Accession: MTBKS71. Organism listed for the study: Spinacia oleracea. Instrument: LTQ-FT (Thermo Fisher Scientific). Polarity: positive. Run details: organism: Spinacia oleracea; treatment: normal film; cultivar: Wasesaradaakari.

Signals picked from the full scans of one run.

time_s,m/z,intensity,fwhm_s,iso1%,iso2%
2224,460.738,2.2e4,11,-,-
2224,502.621,2.1e4,9,-,-
2224,1148.602,1.9e4,12,114,-
2224,497.312,1.6e4,14,-,-
2224,1052.409,1.5e4,9,53,69
2224,347.200,1.1e4,13,-,-
2224,376.033,1.0e4,18,-,-
2224,505.155,1.0e4,9,-,-
2224,515.311,9.1e3,14,-,-
2224,677.334,8.6e3,12,-,-
2226,425.271,3.1e4,5,-,-
2226,861.362,3.1e4,14,66,-
2226,460.712,2.9e4,12,-,-
2226,368.570,2.4e4,9,-,-
2226,308.001,2.0e4,19,-,-
2226,345.534,1.6e4,9,-,-
2226,327.691,9.4e3,30,-,-
2226,1150.105,8.6e3,9,-,-
2227,394.900,1.6e4,12,-,-
2227,614.269,1.4e4,14,-,-
2227,552.845,1.0e4,12,-,-
2227,460.707,9.8e3,14,-,-
2229,1105.690,1.9e4,22,-,-
2229,502.604,1.7e4,12,-,-
2229,368.578,1.5e4,10,-,-
2229,789.768,8.9e3,12,-,-
2232,541.282,2.7e4,16,-,-
2232,963.798,8.9e3,18,-,-
2234,691.087,2.1e4,10,-,-
2236,236.184,2.3e4,26,-,-
2238,541.617,8.7e3,16,-,-
2238,304.640,8.7e3,26,-,-
2239,552.873,1.7e4,16,-,-
2239,502.614,1.2e4,7,-,-
2239,470.358,8.6e3,161,-,-
2245,691.061,2.1e4,15,-,-
2245,614.280,1.9e4,15,-,-
2247,789.780,1.6e4,13,-,-
2247,691.046,9.4e3,9,-,-
2248,836.402,2.0e4,13,39,-
2248,309.998,1.9e4,123,-,-
2248,487.281,1.3e4,11,25,-
2248,921.416,1.3e4,37,-,-
2248,1105.683,1.2e4,22,-,-
2248,368.576,1.0e4,24,-,-
2248,509.273,9.7e3,11,35,-
2250,469.280,2.3e4,11,-,-
2250,1053.560,2.1e4,11,125,-
2250,546.328,1.5e4,11,-,-
2250,1382.089,1.4e4,39,-,-
2250,525.247,1.2e4,13,-,-
2250,382.030,9.0e3,102,-,-
2250,425.265,8.9e3,13,-,-
2252,691.085,1.8e4,9,-,-
2252,308.001,1.4e4,16,-,-
2252,552.871,1.3e4,11,-,-
2252,425.284,1.1e4,9,-,-
2252,394.913,8.7e3,13,-,-
2256,614.313,2.0e4,13,-,-
2256,789.827,1.5e4,11,-,-
2256,1382.156,1.1e4,7,-,-
2259,615.405,1.9e4,17,46,-
2263,691.053,1.7e4,8,-,-
2263,552.846,1.4e4,8,-,-
2263,789.771,1.3e4,13,-,-
2263,502.590,1.1e4,9,-,-
2263,394.890,1.0e4,22,-,-
2263,425.270,9.3e3,9,-,-
2263,460.703,8.7e3,22,-,-
2265,614.272,1.7e4,13,-,-
2269,691.077,1.6e4,11,-,-
2269,425.283,1.1e4,9,-,-
2269,394.906,1.0e4,8,-,-
2269,502.605,9.8e3,17,-,-
2269,460.722,9.8e3,9,-,-
2269,1105.695,9.2e3,15,-,-
2271,236.184,2.5e4,42,-,-
2271,614.294,1.4e4,22,-,-
2273,308.001,1.5e4,11,-,-
2273,460.709,1.0e4,8,-,-
2273,824.408,1.0e4,22,52,-
2273,304.640,9.2e3,53,-,-
2275,807.382,3.3e4,18,45,-
2275,460.715,8.9e3,11,-,-
2278,394.914,1.1e4,14,-,-
2280,691.039,1.6e4,11,-,-
2280,789.755,1.2e4,5,-,-
2280,552.834,1.1e4,16,-,-
2280,502.579,9.0e3,21,-,-
2282,691.054,2.0e4,19,-,-
2282,460.708,1.2e4,8,-,-
2284,502.613,1.4e4,16,-,-
2284,1084.553,1.1e4,10,54,-
2284,460.732,1.0e4,16,-,-
2284,425.291,1.0e4,14,-,-
2285,951.550,2.4e4,8,62,-
2285,476.269,2.1e4,10,26,-
2285,238.138,1.6e4,7,-,-
2285,253.086,1.6e4,22,-,-
2285,460.717,1.4e4,29,-,-
